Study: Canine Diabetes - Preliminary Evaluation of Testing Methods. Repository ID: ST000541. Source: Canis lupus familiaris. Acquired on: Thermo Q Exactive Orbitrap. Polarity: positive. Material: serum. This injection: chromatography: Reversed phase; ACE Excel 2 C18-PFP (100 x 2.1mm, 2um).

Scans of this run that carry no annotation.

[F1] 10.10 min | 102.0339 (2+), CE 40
56.9651;100.0, 58.5048;11.3, 59.0606;9.5, 60.0448;40.6, 61.0398;7.4
67.5100;44.7, 76.5151;53.8, 79.0179;31.4, 85.5206;7.4, 88.0231;31.9

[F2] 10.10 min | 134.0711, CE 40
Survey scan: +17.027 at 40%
80.0344;17.8, 90.0006;100.0, 91.0008;17.5, 91.0545;13.8, 98.0072;30.2
99.0056;98.5, 100.0063;70.5, 115.8697;13.3, 119.9575;19.8, 134.0710;88.1

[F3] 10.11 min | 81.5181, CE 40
54.0341;44.6, 54.4904;15.6, 56.9651;100.0, 58.6552;19.6, 67.3092;16.8
67.5100;80.1, 76.5151;84.6, 78.1570;17.7

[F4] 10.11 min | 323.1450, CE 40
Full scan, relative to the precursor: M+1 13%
155.8033;64.9, 234.8115;74.5, 270.7094;75.9, 323.1457;100.0

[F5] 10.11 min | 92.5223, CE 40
52.1139;97.1, 60.8451;85.3, 63.4576;97.1, 64.0974;100.0, 74.4605;98.3
76.3272;94.5, 79.2731;90.5, 80.5956;94.1

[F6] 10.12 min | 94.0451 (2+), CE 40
59.5214;19.0, 68.5265;15.2, 71.0291;100.0, 71.5298;12.8, 72.0279;7.7
80.0344;54.2, 80.5350;9.5, 81.0333;3.7, 82.5371;12.1, 100.0242;4.4
118.0352;3.9

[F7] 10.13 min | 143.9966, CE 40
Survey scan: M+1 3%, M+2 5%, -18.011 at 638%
60.9580;7.6, 62.9294;83.6, 78.9970;7.2, 81.0142;8.9, 84.9597;20.9
90.0198;10.1, 97.0078;24.2, 99.0036;3.5, 102.9705;3.6, 121.9660;100.0
122.0191;100.0

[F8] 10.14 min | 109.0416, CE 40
72.9370;4.4, 74.9976;4.2, 84.0027;3.5, 86.0064;12.6, 87.0041;100.0
90.9477;3.1, 96.0092;24.7

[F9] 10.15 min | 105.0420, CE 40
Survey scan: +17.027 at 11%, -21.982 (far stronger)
58.0655;16.0, 60.9580;100.0, 64.0162;64.3, 81.0144;15.7, 90.0199;58.1
105.0446;78.3

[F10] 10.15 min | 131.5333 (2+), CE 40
56.9651;12.3, 76.5151;25.5, 85.5206;22.4, 87.0040;47.8, 87.5056;6.0
88.0043;50.6, 88.0231;14.9, 89.0020;12.3, 96.0095;15.5, 97.0096;100.0
98.0073;28.5, 99.5121;20.5, 106.0147;13.6, 108.5174;7.3, 113.9635;8.9
115.9638;16.2, 116.9723;7.6, 133.9749;16.7

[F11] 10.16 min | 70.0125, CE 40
69.0449;100.0, 70.0289;5.3, 70.0402;3.4, 70.0482;6.2, 70.0652;13.0

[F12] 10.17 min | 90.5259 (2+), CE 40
51.7294;11.9, 53.6778;11.8, 56.9651;100.0, 60.1391;14.2, 62.6799;12.9
66.8868;13.4, 67.5101;15.0, 76.5151;61.1, 78.5998;13.4, 83.1676;14.7
85.5211;13.1, 94.9346;14.5, 103.0612;12.7, 127.3166;15.1, 141.3699;14.7

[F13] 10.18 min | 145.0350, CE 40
56.9651;4.0, 60.9580;6.4, 62.9293;67.9, 78.9973;9.4, 81.0145;11.1
84.9596;17.0, 90.0199;13.1, 97.0076;24.8, 100.1121;3.3, 102.9701;3.0
121.9660;100.0, 122.0191;87.0

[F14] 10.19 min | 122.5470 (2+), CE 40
56.9651;85.6, 58.5048;10.7, 67.5100;41.8, 70.0126;9.5, 76.5151;38.4
79.0179;93.6, 79.5198;4.0, 85.5204;4.2, 88.0231;100.0, 88.5250;4.9
90.5259;6.4, 97.0286;7.7, 99.5309;5.6

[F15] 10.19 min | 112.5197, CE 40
56.9653;7.0, 67.0546;5.2, 77.0129;17.1, 86.0180;7.5, 89.0019;58.3
90.0008;4.7, 92.0828;4.4, 98.0074;100.0, 99.0065;22.4, 107.0128;16.3

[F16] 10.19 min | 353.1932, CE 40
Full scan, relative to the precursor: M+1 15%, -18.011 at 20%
55.5246;83.3, 101.6120;78.1, 106.7604;89.9, 107.3244;86.2, 230.1389;100.0
257.0942;90.9, 307.0891;97.9

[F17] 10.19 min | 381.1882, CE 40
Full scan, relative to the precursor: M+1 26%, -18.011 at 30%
62.5848;91.6, 74.3364;100.0, 78.1405;90.8, 80.7048;86.6, 81.6775;93.1
88.1800;81.9, 94.4441;83.0, 98.8977;89.4, 106.0338;97.6, 140.8906;92.6
200.4618;94.5

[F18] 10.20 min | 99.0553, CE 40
65.4705;62.5, 99.0556;100.0

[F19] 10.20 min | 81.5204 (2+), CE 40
50.1622;41.8, 54.0341;61.3, 56.9652;100.0, 67.5098;46.4, 76.5156;41.0

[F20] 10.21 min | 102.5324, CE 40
56.9651;100.0, 60.0448;4.8, 61.0400;9.4, 79.0179;24.4, 88.0231;28.7
97.0287;4.6

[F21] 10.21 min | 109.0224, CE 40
72.9372;6.3, 74.9974;5.3, 77.9987;4.9, 86.0064;9.9, 87.0041;100.0
90.9474;3.6, 96.0093;32.0

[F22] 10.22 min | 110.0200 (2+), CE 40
72.9373;5.5, 77.9989;3.2, 86.0063;4.1, 86.5058;5.2, 87.0040;100.0
87.5055;5.4, 88.0044;3.5, 90.9477;4.8, 96.0095;30.9, 97.0094;5.6
98.5121;6.5, 113.9638;31.8, 131.9740;20.4

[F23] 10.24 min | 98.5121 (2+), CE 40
56.9651;67.1, 57.0450;100.0, 57.0530;26.9, 66.0486;18.9, 68.1517;18.5
71.0495;23.0, 72.0445;70.6, 78.2530;17.0, 81.0452;21.4, 85.3685;16.0
87.0040;80.4, 103.3720;22.2, 113.5072;20.3, 113.9635;27.7, 146.4165;16.7
189.2641;19.6

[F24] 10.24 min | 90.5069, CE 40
56.9651;100.0, 67.5100;51.1, 70.7828;8.3, 76.1491;8.4, 76.5151;42.8

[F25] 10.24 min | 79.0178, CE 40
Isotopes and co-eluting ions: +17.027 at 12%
52.0185;100.0, 56.9651;29.8, 60.0447;98.4

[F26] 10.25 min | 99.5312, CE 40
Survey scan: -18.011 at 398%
56.9651;54.1, 64.9382;53.5, 83.0127;100.0

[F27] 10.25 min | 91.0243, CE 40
56.9650;100.0, 59.2795;17.5, 66.0976;16.3, 67.5100;38.9, 68.2540;15.0
70.7011;17.5, 76.5153;36.0

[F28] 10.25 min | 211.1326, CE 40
79.7029;19.1, 86.9558;24.9, 88.9528;100.0, 100.9027;24.0

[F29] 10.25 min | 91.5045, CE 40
56.9652;100.0, 58.7640;42.1, 60.3707;40.6, 67.5103;40.9, 70.7637;38.6
76.5151;60.3

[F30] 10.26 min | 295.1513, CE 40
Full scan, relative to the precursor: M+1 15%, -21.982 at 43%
51.2311;78.5, 53.7772;73.4, 84.4634;75.5, 103.5463;84.4, 117.2264;70.3
136.7162;80.8, 295.1508;100.0

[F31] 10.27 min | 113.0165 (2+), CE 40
59.9306;4.8, 70.0655;3.9, 72.9372;7.8, 78.5117;6.1, 89.0021;54.7
89.5037;7.0, 90.0005;8.0, 91.0014;31.3, 95.0605;6.5, 98.0072;100.0
98.5079;9.4, 99.0064;23.9, 117.9596;30.5, 118.9676;4.5, 119.9574;6.0
126.1580;3.9, 135.9700;17.7, 136.9714;4.2

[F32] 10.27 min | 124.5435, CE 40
56.9651;10.2, 58.9610;12.4, 60.9580;100.0, 72.0092;3.0, 80.0160;9.1
81.0142;60.0, 83.0602;12.3, 89.0212;4.3, 90.0196;92.6, 99.0251;8.6

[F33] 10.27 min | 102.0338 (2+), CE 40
56.9651;100.0, 58.5049;10.1, 59.0606;11.4, 60.0448;44.1, 61.0399;12.3
67.5100;40.1, 76.5150;50.4, 79.0180;24.8, 85.5206;7.7, 88.0232;35.8
97.0286;6.8

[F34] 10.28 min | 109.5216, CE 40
72.9372;5.9, 77.9990;3.9, 86.0064;4.4, 87.0040;100.0, 90.9478;3.9
96.0095;27.1

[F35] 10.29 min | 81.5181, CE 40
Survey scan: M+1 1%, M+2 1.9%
50.4957;13.9, 54.0341;39.2, 56.9651;100.0, 59.7552;15.1, 61.3105;16.3
62.5906;13.7, 63.8343;15.4, 65.8643;17.2, 67.5102;40.6, 76.5156;16.5

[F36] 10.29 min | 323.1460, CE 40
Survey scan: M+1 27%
59.8043;66.9, 61.0696;74.8, 79.3387;71.5, 105.3279;80.7, 136.4136;100.0
209.0772;87.7

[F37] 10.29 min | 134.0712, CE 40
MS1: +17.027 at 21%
71.0294;8.6, 89.0022;9.3, 90.0007;68.4, 91.0005;12.3, 98.0073;15.8
99.0060;100.0, 100.0059;12.2, 108.0111;8.1, 113.0167;8.8, 119.9573;15.9
120.9646;11.2, 134.0711;43.0

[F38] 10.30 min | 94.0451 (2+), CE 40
59.5213;19.7, 68.5265;14.1, 71.0293;100.0, 71.5298;13.6, 72.0280;7.7
80.0346;49.3, 80.5350;7.3, 82.5373;10.2, 100.0242;4.8, 118.0352;3.2

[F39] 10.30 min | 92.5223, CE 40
50.2356;100.0

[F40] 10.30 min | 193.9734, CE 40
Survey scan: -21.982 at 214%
106.0771;14.7, 107.0490;15.3, 135.0448;100.0

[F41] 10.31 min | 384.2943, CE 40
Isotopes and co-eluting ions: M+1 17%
55.0184;48.0, 57.0703;87.1, 59.0496;100.0, 75.9626;54.2, 92.0837;55.0
94.9545;51.9, 129.0016;53.0

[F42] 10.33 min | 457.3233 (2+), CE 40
72.9030;19.7, 73.1415;19.3, 89.0596;100.0, 96.4753;20.4, 101.1617;21.6
103.0765;22.3, 173.1317;22.4, 181.7271;25.1, 191.4825;19.9, 192.9767;19.5
739.0191;27.4, 833.6741;28.3

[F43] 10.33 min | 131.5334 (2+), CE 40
56.9651;10.1, 60.0447;5.5, 76.5151;19.2, 85.5206;19.4, 87.0040;41.0
88.0043;54.1, 88.0232;15.4, 89.0021;12.4, 96.0095;8.6, 97.0096;100.0
98.0072;27.0, 99.5121;23.5, 106.0147;15.1, 108.5174;10.7, 113.9635;8.0
115.9638;18.8, 116.9719;7.6, 133.9745;15.7

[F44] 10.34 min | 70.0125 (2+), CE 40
55.5210;100.0, 63.5262;92.8, 90.4878;92.3

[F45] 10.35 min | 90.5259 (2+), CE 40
55.6950;18.8, 56.9651;100.0, 60.4557;21.5, 67.5100;38.9, 75.3862;19.4
76.5153;81.1, 88.0234;21.0, 93.1888;20.1, 110.2460;20.2, 112.8001;21.1
161.9915;19.2

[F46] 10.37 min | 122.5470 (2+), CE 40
56.9651;85.3, 58.5048;9.2, 67.5100;38.8, 70.0126;7.8, 76.5152;37.4
79.0179;79.7, 85.5206;5.4, 88.0231;100.0, 88.5250;4.3, 90.5258;5.0
97.0285;9.1, 99.5309;6.2

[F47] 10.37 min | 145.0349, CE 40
60.9580;3.6, 62.9294;63.3, 78.9971;6.7, 81.0145;3.2, 84.9596;11.1
90.0198;9.8, 97.0078;15.0, 121.9660;100.0, 122.0194;70.9

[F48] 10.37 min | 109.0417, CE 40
72.9370;3.6, 74.9979;4.7, 77.9989;3.9, 84.0028;3.7, 86.0065;10.4
87.0041;100.0, 95.0117;3.9, 96.0094;29.5

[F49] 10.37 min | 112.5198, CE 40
56.9652;8.3, 67.0546;4.2, 77.0129;14.2, 86.0182;8.8, 89.0019;38.8
98.0073;100.0, 99.0061;16.6, 107.0125;19.9, 108.0111;4.4

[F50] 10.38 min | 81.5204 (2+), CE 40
54.0345;18.9, 56.9651;100.0, 59.8500;18.8, 61.4508;17.8, 67.5102;31.2
93.4726;18.8, 100.5498;24.5, 141.2702;19.0

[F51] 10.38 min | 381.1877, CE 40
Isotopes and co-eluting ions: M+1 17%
54.6575;88.3, 60.5634;90.0, 70.2141;95.5, 107.5677;94.3, 138.4863;91.8
179.1046;100.0, 181.3086;90.2, 333.4863;93.7

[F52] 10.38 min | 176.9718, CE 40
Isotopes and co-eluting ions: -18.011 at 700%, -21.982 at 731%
54.9336;94.9, 64.3278;100.0, 83.7347;94.2, 83.7397;85.4, 91.1413;92.4
118.0865;96.7

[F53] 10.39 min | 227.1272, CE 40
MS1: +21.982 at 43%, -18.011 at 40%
55.9348;7.4, 56.9654;10.9, 58.9429;11.2, 84.9599;100.0, 102.9701;18.4
107.0496;8.3, 116.9722;38.1, 117.9795;32.1, 118.9677;40.3, 119.9754;31.9
135.0079;10.4, 162.0071;16.0, 163.0023;10.2, 163.9662;8.4

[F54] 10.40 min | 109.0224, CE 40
72.9372;5.4, 77.9988;4.4, 84.0030;3.3, 86.0064;10.5, 87.0040;100.0
96.0095;23.1

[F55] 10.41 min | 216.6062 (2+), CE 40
56.9650;79.4, 65.6891;50.2, 130.8148;49.7, 150.2547;59.1, 151.9402;100.0
157.2112;52.3, 190.8231;53.8, 245.4917;58.6, 345.5730;59.7

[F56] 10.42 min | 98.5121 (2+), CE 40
56.0498;12.2, 56.9651;43.7, 57.0450;100.0, 72.0445;14.0, 87.0040;20.5
119.5440;10.2, 125.6571;11.0

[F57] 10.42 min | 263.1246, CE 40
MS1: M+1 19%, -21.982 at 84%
162.4913;58.1, 263.1265;100.0

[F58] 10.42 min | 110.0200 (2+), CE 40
72.9370;4.6, 76.5151;3.8, 77.9989;3.7, 85.5206;3.5, 86.0065;3.2
86.5057;7.9, 87.0040;100.0, 87.5054;6.6, 88.0043;5.3, 90.9477;3.4
96.0094;24.9, 97.0096;9.2, 98.5121;5.2, 113.9635;29.3, 131.9739;19.6

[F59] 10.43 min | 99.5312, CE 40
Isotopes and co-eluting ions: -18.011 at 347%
59.0337;91.6, 82.0653;82.5, 83.0126;100.0

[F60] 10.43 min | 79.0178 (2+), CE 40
51.4028;25.7, 52.0184;60.0, 56.8191;28.2, 60.0447;100.0, 62.5948;26.9
64.5832;31.9, 68.8491;30.1, 73.5655;32.8, 122.7043;27.6, 123.7128;27.0
124.7264;30.2, 134.7322;27.8

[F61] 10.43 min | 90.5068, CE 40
51.7202;15.5, 52.7362;14.1, 56.9651;100.0, 67.5100;26.0, 67.8318;15.9
76.5151;78.0, 83.0896;15.5, 84.4724;16.4

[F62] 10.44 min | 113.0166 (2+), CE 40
59.9306;7.2, 70.0652;9.4, 72.9372;7.0, 81.7954;5.7, 87.5170;5.6
89.0020;78.1, 89.5032;7.9, 90.0006;34.4, 91.0008;23.8, 95.0605;8.8
98.0073;100.0, 98.5081;10.8, 99.0059;38.3, 107.0124;6.2, 117.9595;27.1
118.9678;9.3, 120.9655;5.7, 135.9697;22.1

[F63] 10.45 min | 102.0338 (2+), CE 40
56.9651;100.0, 58.5049;9.9, 59.0607;11.5, 60.0447;60.2, 61.0400;8.9
67.5100;44.7, 76.5153;54.5, 79.0179;22.8, 85.5206;3.5, 88.0234;36.7
97.0287;3.8

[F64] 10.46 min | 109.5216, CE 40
72.9372;5.0, 74.9978;3.5, 77.9986;3.4, 86.0065;4.6, 87.0040;100.0
90.9478;3.7, 96.0095;22.0

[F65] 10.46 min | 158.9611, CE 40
55.9347;100.0, 71.9293;9.9, 72.9370;45.5, 76.9332;11.0, 90.9476;17.0
146.9615;47.9

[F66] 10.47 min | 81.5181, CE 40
53.9590;18.3, 54.0341;100.0, 56.9651;90.4, 58.9331;18.3

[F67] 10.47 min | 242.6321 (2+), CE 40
55.0546;9.3, 56.9651;52.2, 57.0700;11.1, 69.0701;10.1, 81.0695;8.0
95.0856;12.3, 131.0015;8.0, 149.0120;65.0, 167.0230;17.9, 167.0641;12.5
185.1010;14.1, 194.1064;8.9, 222.1190;14.8, 231.1249;100.0, 265.4371;7.8
344.3902;9.3, 401.9626;8.8, 463.5597;7.9

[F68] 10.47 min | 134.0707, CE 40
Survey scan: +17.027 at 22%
71.0293;21.5, 90.0009;73.0, 91.0005;17.7, 92.0819;16.6, 98.0073;46.1
99.0057;100.0, 100.0058;43.7, 101.0109;12.1, 108.0116;16.8, 111.8880;10.3
119.9569;18.7, 134.0708;91.7

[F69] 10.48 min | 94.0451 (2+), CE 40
59.5213;15.1, 62.0239;3.3, 68.5265;9.6, 71.0291;100.0, 71.5298;13.6
72.0280;4.7, 80.0344;47.4, 80.5351;6.1, 81.0333;4.0, 82.5371;9.6
91.5425;3.3, 100.0242;5.1, 118.0352;3.2

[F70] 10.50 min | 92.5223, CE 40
51.9147;83.0, 54.5200;85.0, 60.6591;71.8, 65.0467;86.2, 69.8163;75.3
75.1296;80.8, 78.0758;100.0, 82.5938;84.5

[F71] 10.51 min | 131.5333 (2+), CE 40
56.9652;8.1, 76.5151;19.9, 85.5206;15.3, 87.0040;33.7, 88.0043;56.6
88.0232;11.0, 89.0021;12.9, 96.0095;9.4, 97.0096;100.0, 98.0072;26.5
99.5120;21.1, 100.5099;5.9, 106.0146;14.7, 108.5174;9.7, 113.9639;6.2
115.9641;18.3, 116.9722;7.9, 133.9748;15.8

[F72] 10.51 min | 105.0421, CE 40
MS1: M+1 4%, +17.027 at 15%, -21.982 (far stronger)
58.0655;34.0, 58.9690;9.2, 59.0772;9.5, 60.9580;100.0, 61.0402;11.7
64.0160;56.6, 81.0145;22.7, 81.9852;9.9, 90.0198;38.5, 105.0449;83.7

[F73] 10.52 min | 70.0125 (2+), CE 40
75.3158;90.2, 78.2278;85.7, 81.7242;91.9, 118.4874;92.6, 122.1683;100.0

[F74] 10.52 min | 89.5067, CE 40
55.0546;17.5, 56.9651;100.0, 72.0444;16.7, 72.0810;66.1
